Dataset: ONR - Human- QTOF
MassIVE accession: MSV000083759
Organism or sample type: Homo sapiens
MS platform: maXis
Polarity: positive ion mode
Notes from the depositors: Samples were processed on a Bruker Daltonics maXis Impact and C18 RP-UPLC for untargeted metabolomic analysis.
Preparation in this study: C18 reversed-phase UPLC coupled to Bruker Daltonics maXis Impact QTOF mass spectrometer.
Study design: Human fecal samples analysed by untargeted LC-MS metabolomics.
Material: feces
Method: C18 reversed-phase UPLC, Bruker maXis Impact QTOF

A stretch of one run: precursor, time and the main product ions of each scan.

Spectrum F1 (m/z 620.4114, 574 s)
'125.9920','4';'269.9368','5';'289.9443','8';'290.9289','5';'331.9553','13'
'333.9472','4';'351.9611','9';'353.9597','4';'393.9709','21';'395.9694','4'
'413.9788','17';'415.9757','13';'455.9884','19';'457.9803','5';'475.9939','20'
'477.9899','33';'478.9891','5';'540.0073','100';'541.0097','12';'558.0201','32'
'559.0200','5';'617.4386','4';'620.4115','64'

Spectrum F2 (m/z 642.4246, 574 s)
'144.0766','2';'283.2646','5';'311.2923','2';'312.2966','2';'317.1756','7'
'318.1790','2';'343.1976','2';'345.2101','2';'347.2206','2';'409.2142','2'
'639.4469','5';'639.6101','3';'642.4256','100'

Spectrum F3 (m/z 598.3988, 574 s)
'89.0585','1';'123.0447','1';'149.0988','1';'184.8905','1';'200.9512','1'
'209.1133','1';'233.1212','1';'401.2289','1';'595.3967','2';'595.4446','1'
'596.3785','1';'598.3984','100'

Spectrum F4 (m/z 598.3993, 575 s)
'89.0612','1';'133.0863','1';'149.0992','1';'177.0910','1';'177.1123','2'
'200.9529','2';'237.1089','1';'337.1620','1';'344.7653','1';'401.2293','1'
'595.3182','1';'595.4194','2';'596.3060','1';'596.4011','2';'598.3979','100'

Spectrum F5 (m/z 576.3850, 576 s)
'89.0601','1';'191.0708','1';'239.1206','1';'249.1463','2';'263.1641','2'
'295.1506','1';'573.3687','1';'573.4082','2';'576.3846','100'

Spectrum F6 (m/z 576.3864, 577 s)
'121.1063','1';'144.0793','1';'263.1643','3';'333.1626','1';'573.3696','2'
'573.4185','2';'574.3726','1';'574.4214','1';'576.3847','100'

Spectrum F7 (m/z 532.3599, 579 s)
'89.0612','2';'133.0882','3';'171.1036','4';'184.8888','3';'227.1270','4'
'341.3046','3';'342.3078','2';'529.3812','3';'530.3997','2';'532.3594','100'

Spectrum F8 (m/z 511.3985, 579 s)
'184.8928','100';'227.1302','47';'509.2613','97';'509.3943','62';'511.3991','98'

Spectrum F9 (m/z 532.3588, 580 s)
'82.9454','2';'171.1012','2';'182.8945','2';'184.8879','3';'227.1322','3'
'228.1281','2';'242.8472','2';'245.1425','3';'529.3599','3';'529.4218','4'
'532.3600','100'

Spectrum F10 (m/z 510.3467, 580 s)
'123.0430','3';'184.8886','5';'223.0937','3';'283.2627','4';'507.3625','3'
'508.5862','3';'510.3467','100'

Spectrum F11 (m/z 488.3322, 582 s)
'82.9466','9';'158.9658','10';'184.8869','9';'185.8860','9';'235.1315','11'
'485.3497','11';'488.3298','100'

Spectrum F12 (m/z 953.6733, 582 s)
'373.1609','5';'953.6763','100'

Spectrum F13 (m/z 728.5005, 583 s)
'132.9921','4';'149.0603','4';'184.8910','6';'385.2364','4';'401.2311','7'
'662.4166','4';'686.4286','4';'724.9659','9';'725.4741','11';'725.9710','5'
'728.4991','100'

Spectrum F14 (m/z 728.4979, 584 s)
'184.8903','3';'639.4719','2';'685.4379','2';'724.9531','3';'725.4888','3'
'726.5228','2';'728.4977','100'

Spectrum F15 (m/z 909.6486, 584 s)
'907.6127','4';'909.6542','100'

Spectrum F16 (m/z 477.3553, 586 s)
'184.8881','15';'477.3549','100'

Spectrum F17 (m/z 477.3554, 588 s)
'107.9665','6';'184.8900','12';'242.8451','5';'249.1585','5';'305.1353','4'
'346.7823','5';'474.3439','7';'474.4105','5';'475.3512','8';'475.4098','7'
'477.3550','100'

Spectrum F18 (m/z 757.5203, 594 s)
'755.5252','6';'757.5181','100'

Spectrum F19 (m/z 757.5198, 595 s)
'167.1080','3';'181.0795','2';'195.0034','3';'303.1585','2';'361.2307','2'
'504.6735','3';'754.5148','3';'755.5150','3';'757.5198','100'

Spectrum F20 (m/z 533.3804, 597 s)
'123.0404','4';'135.1169','4';'184.8914','7';'249.1097','4';'282.2796','5'
'531.3607','6';'531.3915','13';'531.4427','4';'533.3826','100'

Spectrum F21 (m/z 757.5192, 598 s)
'184.8867','1';'223.1336','1';'284.8173','1';'621.4250','1';'755.4789','1'
'755.5403','1';'757.5189','100'

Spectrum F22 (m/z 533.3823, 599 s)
'184.8910','10';'242.8478','6';'249.1096','6';'282.2812','5';'299.3085','4'
'531.3745','23';'531.4365','4';'533.3834','100'

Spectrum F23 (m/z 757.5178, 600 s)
'81.0320','2';'184.0709','1';'283.1129','1';'284.8185','2';'505.3356','1'
'754.5317','2';'755.5771','1';'757.5204','100'

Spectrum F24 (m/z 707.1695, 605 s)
'80.9497','2';'184.8895','3';'225.0647','2';'288.0092','2';'299.0623','2'
'355.0653','3';'356.0700','3';'357.0698','2';'359.0232','2';'371.1039','3'
'373.0983','2';'703.4648','3';'703.5111','2';'705.5015','4';'707.1705','100'

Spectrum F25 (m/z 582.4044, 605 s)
'184.8932','6';'209.0782','6';'295.1510','6';'558.0147','9';'578.6647','8'
'579.3441','6';'579.4254','14';'579.6704','22';'580.6060','5';'580.6669','9'
'582.4045','100'

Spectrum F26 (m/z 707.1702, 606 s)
'223.0646','1';'224.0630','2';'225.0619','2';'251.0918','2';'281.0549','2'
'282.0573','2';'284.8143','2';'285.0089','2';'299.0606','1';'342.7768','1'
'355.0713','3';'356.0682','3';'357.0676','5';'359.0291','1';'360.0284','2'
'374.0974','2';'431.0858','2';'704.5078','2';'705.4963','3';'707.1689','100'

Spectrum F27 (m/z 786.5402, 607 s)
'101.0699','3';'184.0751','6';'226.9533','2';'429.2298','2';'786.5420','100'

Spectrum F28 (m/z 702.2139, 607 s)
'123.0409','7';'223.0618','30';'225.0468','7';'226.9545','7';'267.0015','12'
'281.0505','17';'282.0443','7';'285.0078','29';'287.0077','7';'295.1563','7'
'297.0832','9';'299.0620','51';'300.0611','9';'341.0209','23';'355.0718','100'
'356.0745','22';'357.0689','17';'359.0299','32';'360.0369','10';'361.0356','12'
'371.0994','39';'372.1013','13';'373.0814','7';'429.0872','36';'430.0929','9'
'445.1221','11';'700.4836','8'

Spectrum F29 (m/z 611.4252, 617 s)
'80.9475','7';'137.0570','5';'137.1023','5';'184.8882','10';'211.0940','8'
'217.1068','5';'267.1235','5';'283.2669','6';'284.8097','6';'534.2852','5'
'609.2784','5';'611.4228','100'

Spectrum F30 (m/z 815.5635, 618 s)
'184.0724','3';'217.1020','3';'284.8156','3';'297.1246','3';'427.1778','3'
'813.5844','3';'815.5620','100'
